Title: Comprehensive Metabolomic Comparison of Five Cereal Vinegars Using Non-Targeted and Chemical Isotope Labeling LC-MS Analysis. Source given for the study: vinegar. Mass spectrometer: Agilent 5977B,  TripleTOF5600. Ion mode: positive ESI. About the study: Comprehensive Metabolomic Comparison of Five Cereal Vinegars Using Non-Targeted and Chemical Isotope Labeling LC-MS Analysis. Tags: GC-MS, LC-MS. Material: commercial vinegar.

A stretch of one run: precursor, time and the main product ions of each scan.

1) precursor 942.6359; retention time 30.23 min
73.0671 4
147.0947 6
147.1017 15
485.3244 8
925.5961 40
942.6356 100

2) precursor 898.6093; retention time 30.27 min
121.0643 4
131.0711 5
147.1056 22
203.1221 11
203.1383 4
223.1252 4
247.2100 6
291.2275 13
315.1815 34
367.2072 5
367.2457 7
371.2165 3
397.2971 9
497.3450 10
569.3792 10
881.5280 8
881.5632 62
881.5967 100

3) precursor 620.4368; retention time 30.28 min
57.0351 3
75.0476 9
131.0768 21
149.0732 33
165.0889 14
175.1079 7
183.0961 21
221.1325 31
239.1370 12
247.2067 25
347.2425 15
437.3282 100
603.4021 88
603.4235 82

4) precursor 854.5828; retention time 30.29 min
131.0702 7
147.1027 13
149.0805 5
203.1292 9
227.1310 8
271.1511 10
295.1761 9
327.1812 10
335.2463 6
367.2313 13
367.2510 5
397.2856 10
453.3241 5
525.3672 6
525.3895 7
837.5391 87
837.5776 49
854.5813 100

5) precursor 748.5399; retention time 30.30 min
85.1064 1
89.0630 1
133.0845 5
177.1164 1
265.1680 1
273.2370 3
353.2260 1
547.3016 1
713.4274 2
731.4714 2
731.5107 16
731.5375 5
748.5414 100

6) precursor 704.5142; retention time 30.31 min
89.0580 9
89.0683 2
133.0881 27
177.1118 13
423.3390 21
687.4955 100

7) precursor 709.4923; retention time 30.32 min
75.0451 5
121.0651 11
149.0819 33
221.1442 22
247.2121 5
271.1629 21
291.2301 8
336.2507 3
525.4085 11
692.4479 15
692.4805 100

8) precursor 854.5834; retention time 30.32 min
147.1028 8
149.0831 3
203.1261 4
271.1602 4
291.2336 7
327.1812 4
367.2269 4
367.2474 2
397.2927 4
399.2487 2
453.3289 6
525.3763 10
837.5673 100
854.5740 51

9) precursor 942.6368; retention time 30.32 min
75.0439 3
131.0686 8
147.0953 6
295.1792 12
367.2085 7
613.3989 9
613.4199 9
925.6008 100
925.6467 49

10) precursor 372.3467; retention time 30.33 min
73.0477 29
134.0112 10
207.9980 14
208.0304 18
222.9322 10
223.9355 13
248.9928 16
249.9953 10
250.9660 45
251.9703 45
266.0213 11
267.0071 18
267.9991 100
268.9861 7
281.0500 25
282.0339 9
282.0515 16
356.0682 29

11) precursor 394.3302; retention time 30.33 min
151.0245 100

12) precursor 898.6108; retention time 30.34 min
101.0573 3
131.0693 3
147.0994 8
223.1082 2
277.1645 3
291.2300 3
315.1801 4
367.2125 5
367.2352 7
371.2161 4
441.3188 19
497.3497 2
569.4061 12
699.4719 3
881.5072 2
881.5802 77
881.6522 3
898.6161 100

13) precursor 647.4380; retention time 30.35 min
149.0840 22
221.1329 39
355.2076 100
481.3397 78

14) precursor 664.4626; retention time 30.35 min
121.0623 9
131.0685 15
147.0851 12
149.0806 41
207.1164 5
221.1364 40
227.1154 5
227.1348 18
283.1431 8
283.1664 11
291.2340 48
355.1988 6
409.2892 11
481.3494 18
647.4032 12
647.4308 100
647.4593 22
647.4890 7

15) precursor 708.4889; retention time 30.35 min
121.0643 2
149.0801 16
165.0903 6
221.1351 17
227.1282 3
271.1350 5
271.1531 18
335.2512 4
397.3123 12
525.3728 7
691.4575 100
708.4819 43

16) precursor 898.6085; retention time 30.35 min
131.0730 2
147.1020 11
165.0889 3
167.0986 1
223.1072 4
291.2361 5
295.1712 3
315.1999 3
367.2112 2
367.2382 10
371.2027 4
569.4020 10
881.5642 52
881.6464 5
898.6025 100

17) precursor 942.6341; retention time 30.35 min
147.1001 17
149.0762 5
359.2151 7
925.5592 6
925.5858 60
925.6434 66
942.6396 100

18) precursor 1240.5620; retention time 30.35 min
155.0689 100
241.1006 34
259.1158 47
327.1462 66
345.1461 14
431.1712 30
431.1990 15
535.2296 51
603.2483 54
947.4021 68

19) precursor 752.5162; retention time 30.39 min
57.0358 3
75.0430 3
131.0747 3
147.0785 4
149.0801 28
165.0851 9
221.1358 12
221.1440 3
271.1514 18
291.2264 18
315.1928 5
335.2847 3
371.2054 8
441.3197 20
569.3858 7
735.4646 7
735.4944 72
752.5129 100

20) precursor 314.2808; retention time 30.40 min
77.0412 4
91.0571 7
93.0678 7
107.0707 2
144.0779 3
151.8632 12
168.8718 3
186.1322 30
200.1475 10
213.8943 4
248.9909 46
281.0499 16
314.2769 100

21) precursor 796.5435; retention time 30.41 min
131.0653 6
149.0847 3
165.0914 3
221.1436 12
315.1808 6
359.1934 6
485.3337 2
613.4504 16
779.4744 7
779.5078 19
779.5453 6
796.5374 100

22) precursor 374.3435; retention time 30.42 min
73.0457 14
74.0507 10
75.0439 8
152.0364 7
251.9727 28
253.9629 15
253.9776 10
266.9998 9
267.9877 23
268.0083 13
268.9940 26
269.9907 82
270.0119 10
312.3245 28
330.3351 11
338.3322 14
358.0643 34
374.3436 100

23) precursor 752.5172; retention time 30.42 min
75.0428 3
131.0704 8
149.0809 29
159.0774 4
209.1168 6
221.1421 18
247.2050 10
291.2272 24
315.1672 5
371.2093 8
441.3015 4
441.3255 18
497.3548 13
567.5809 8
569.3844 28
735.4437 18
735.4859 100
752.5088 90

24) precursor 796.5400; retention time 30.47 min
131.0691 6
149.0752 4
149.0839 13
165.0972 3
221.1420 10
247.2002 4
359.2103 8
485.3490 7
541.3577 9
779.4839 6
779.5264 69
796.5500 100

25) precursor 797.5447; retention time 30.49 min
149.0780 8
150.0842 1
221.1401 7
222.1261 1
222.1476 2
291.2426 3
486.3385 3
614.4083 1
780.4164 5
780.4918 17
780.5308 27
797.5479 100

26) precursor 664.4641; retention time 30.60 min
89.0597 3
121.0674 3
133.0878 10
147.0791 4
175.1033 3
177.1231 4
221.1409 11
233.1897 11
277.2043 7
321.2400 7
355.2050 4
535.3041 2
535.3259 3
603.4173 5
647.4288 58
647.4693 3
662.3432 2
664.4569 100

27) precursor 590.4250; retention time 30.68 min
73.0666 20
89.0629 3
121.0654 28
147.1029 100
165.0952 12
209.1247 5
291.2270 73
481.3350 91
573.3949 59

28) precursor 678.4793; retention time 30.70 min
147.0969 100
165.0962 33
291.2324 11
291.2481 22
454.1821 14
569.4080 31
661.4258 67
661.4611 26
661.4875 33

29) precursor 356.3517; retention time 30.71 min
73.0498 7
88.0807 3
128.0024 3
249.1785 7
251.9675 9
267.9990 11
312.3350 3
338.3434 5
356.3489 100

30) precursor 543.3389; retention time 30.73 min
105.0766 15
155.0959 71
543.3406 100

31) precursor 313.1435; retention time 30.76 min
65.0389 4
91.0540 100
149.0216 61
190.9997 14
230.8986 23

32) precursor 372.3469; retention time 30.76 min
57.0731 8
73.0487 49
74.0453 8
74.0529 8
129.0541 11
130.0546 6
208.0260 5
223.9409 12
249.9925 20
250.9634 38
251.9675 71
266.0196 18
266.9965 40
267.9983 100
281.0548 18
282.0459 33
356.0418 11
356.0691 51

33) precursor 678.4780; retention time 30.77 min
73.0659 13
101.0581 8
147.1007 45
247.2087 4
441.3283 22
497.3477 29
569.4098 6
661.4340 20
661.4625 72
678.4811 100

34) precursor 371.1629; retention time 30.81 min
71.0898 3
73.0475 23
101.0617 5
129.0557 8
133.0129 6
147.0674 5
149.0439 3
178.9641 4
207.0340 6
222.9360 8
248.9911 18
250.9681 50
265.0201 13
266.9992 100
268.9797 2
281.0480 20
285.0019 5
355.0706 37

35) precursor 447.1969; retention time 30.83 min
149.0199 19
207.0324 9
222.9766 8
324.9786 8
343.0155 14
365.1503 100
383.1579 14

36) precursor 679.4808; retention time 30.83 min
73.0656 15
101.0638 11
119.0687 1
147.1040 30
148.1029 15
173.0978 5
247.2044 6
271.1479 11
291.2266 23
292.2148 9
292.2365 5
371.1967 10
442.3194 22
662.4348 26
662.4655 54
679.4708 100

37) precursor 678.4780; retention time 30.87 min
55.0591 3
73.0675 15
101.0587 5
147.0998 39
149.0848 4
165.0846 5
191.0981 4
203.1282 12
247.2031 10
291.2328 18
315.1785 10
315.1973 5
335.2601 5
441.3144 3
441.3333 9
569.4267 2
661.4426 68
678.4718 100

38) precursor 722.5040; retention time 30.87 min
55.0567 4
73.0623 6
147.1023 31
177.1295 1
193.1275 6
221.1426 3
291.2319 3
335.2666 8
359.2137 2
485.3372 2
705.4477 11
705.4825 59
722.5088 100

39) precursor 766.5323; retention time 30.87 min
57.0396 1
73.0650 5
147.0773 5
147.1020 23
203.1174 21
291.2252 10
529.3752 30
749.5101 61
766.5266 100

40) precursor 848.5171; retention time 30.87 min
105.0699 6
133.0860 4
225.1218 3
329.1832 4
727.3762 3
727.4123 2
831.4767 24
831.5181 3
848.5181 100

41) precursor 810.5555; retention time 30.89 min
73.0685 22
147.0945 46
291.2442 7
573.4088 41
793.4988 93
793.5406 60
810.5590 100

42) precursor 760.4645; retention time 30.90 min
89.0624 3
105.0709 8
133.0880 3
147.0807 4
177.1139 2
225.1287 9
269.1482 7
281.0453 4
282.0446 2
373.2139 3
373.2446 1
445.2593 3
463.2786 1
639.3271 3
639.3785 13
743.4158 16
743.4536 11
760.4623 100

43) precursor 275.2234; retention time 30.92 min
55.9372 12
57.0721 13
71.0848 7
72.9379 11
73.0681 8
78.0429 6
84.9603 6
89.0823 7
96.9322 9
129.0688 6
140.9138 6
157.9624 6
174.0523 13
192.9396 13
201.0444 30
202.0494 100
257.1856 12
257.2705 12

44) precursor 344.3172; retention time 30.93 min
55.0570 7
70.0672 22
88.0771 27
98.9868 11
106.0885 17
141.0072 11
152.0636 12
153.0674 11
212.9935 10
213.9987 13
215.0208 10
233.0361 7
283.2451 15
283.2583 26
283.2705 9
327.0729 100
327.1942 8
344.3128 16

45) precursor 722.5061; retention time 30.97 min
73.0674 3
101.0609 3
133.0796 3
147.1016 21
191.1107 2
221.1364 3
233.1448 2
291.2350 2
315.1783 6
327.1838 4
335.2611 6
359.2126 3
415.2435 3
485.3463 9
541.3600 2
613.4261 2
705.4724 39
722.5089 100

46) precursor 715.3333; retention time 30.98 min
69.0360 34
155.0717 47
241.1134 43
327.1226 18
345.1511 28
403.0883 81
413.1908 21
431.1910 100
437.1696 42
437.2242 11
499.2108 11
535.2470 47
698.3825 27

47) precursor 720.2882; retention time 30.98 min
133.0878 1
195.0616 13
277.1574 2
281.0956 8
299.0901 3
301.1449 4
367.1370 16
453.1690 4
539.2173 9
625.2443 7
625.2781 10
643.2472 4
703.4414 11
720.2864 100

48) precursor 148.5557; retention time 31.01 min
50.0175 3
65.0070 3
65.0399 100
74.0124 3
93.0339 20
121.0279 17
132.0808 5

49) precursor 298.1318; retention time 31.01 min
56.9688 23
111.0069 13
145.0021 46
160.9877 20
168.0029 10
204.9833 40
217.0486 100
217.0589 35
249.9870 70
249.9992 13
261.0428 32
261.0558 13
265.0200 13
266.0034 13
266.0111 13
266.0241 85
282.0418 88
282.0535 13

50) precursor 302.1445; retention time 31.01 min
56.9688 8
70.0645 3
92.9986 12
102.0886 8
111.0103 26
113.0313 25
117.0058 10
126.8746 3
144.9952 13
160.9949 43
217.0548 100
235.0552 12
235.0630 7
261.0539 12
302.1487 61

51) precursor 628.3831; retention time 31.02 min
225.1286 9
269.1495 5
507.2892 100
611.3505 8
611.3714 15

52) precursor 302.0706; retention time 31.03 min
56.9661 20
93.0064 8
102.0900 4
108.9968 2
111.0091 16
113.0271 23
116.9991 19
117.0081 6
129.0201 11
131.0332 11
144.9905 9
144.9993 12
147.9842 9
160.9901 47
217.0530 100
235.0666 28
261.0252 9
261.0388 33

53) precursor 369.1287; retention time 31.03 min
123.0162 5
139.0111 7
149.0231 53
151.0106 66
151.0214 15
167.0104 8
195.0063 9
238.9232 10
238.9955 100
257.0017 7
301.1398 9

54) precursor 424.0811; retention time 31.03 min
55.9355 6
105.0335 22
149.0255 85
177.9760 18
204.9581 12
218.0561 48
221.9595 100
237.0231 17
248.9495 30
248.9694 13
261.0560 9
278.0263 58
322.0165 5
322.0317 5

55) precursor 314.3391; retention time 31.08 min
57.0743 16
67.9316 36
72.0823 9
84.9594 10
145.1022 26
149.1022 13
179.0034 7
193.9955 30
205.0139 58
207.0398 31
241.0514 17
248.9827 26
248.9949 9
265.0120 44
279.2326 9
281.0379 59
281.0562 100

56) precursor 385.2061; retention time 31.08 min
109.1029 15
129.0530 50
210.9851 85
295.0829 100

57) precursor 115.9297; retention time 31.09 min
55.0564 19
55.9352 13
57.0711 9
57.9363 37
59.0494 5
59.0549 8
68.0470 5
70.0671 100
71.9362 5
74.0510 7
74.9365 34

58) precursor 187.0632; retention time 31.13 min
55.9383 61
56.9456 12
56.9512 10
59.9331 54
60.9402 14
72.9397 55
89.9355 18
97.9664 21
100.9361 33
100.9552 100
101.9602 9
104.0456 9
115.0561 15
116.9477 20
128.9599 16
143.0739 22
155.0687 6
158.0929 29

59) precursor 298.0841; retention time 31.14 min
73.0469 2
74.0545 9
190.9978 14
191.9968 38
205.0167 11
207.0332 7
249.9938 33
266.0020 28
266.0237 28
282.0534 100

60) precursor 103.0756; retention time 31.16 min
58.0669 100
74.0943 17
74.1002 10
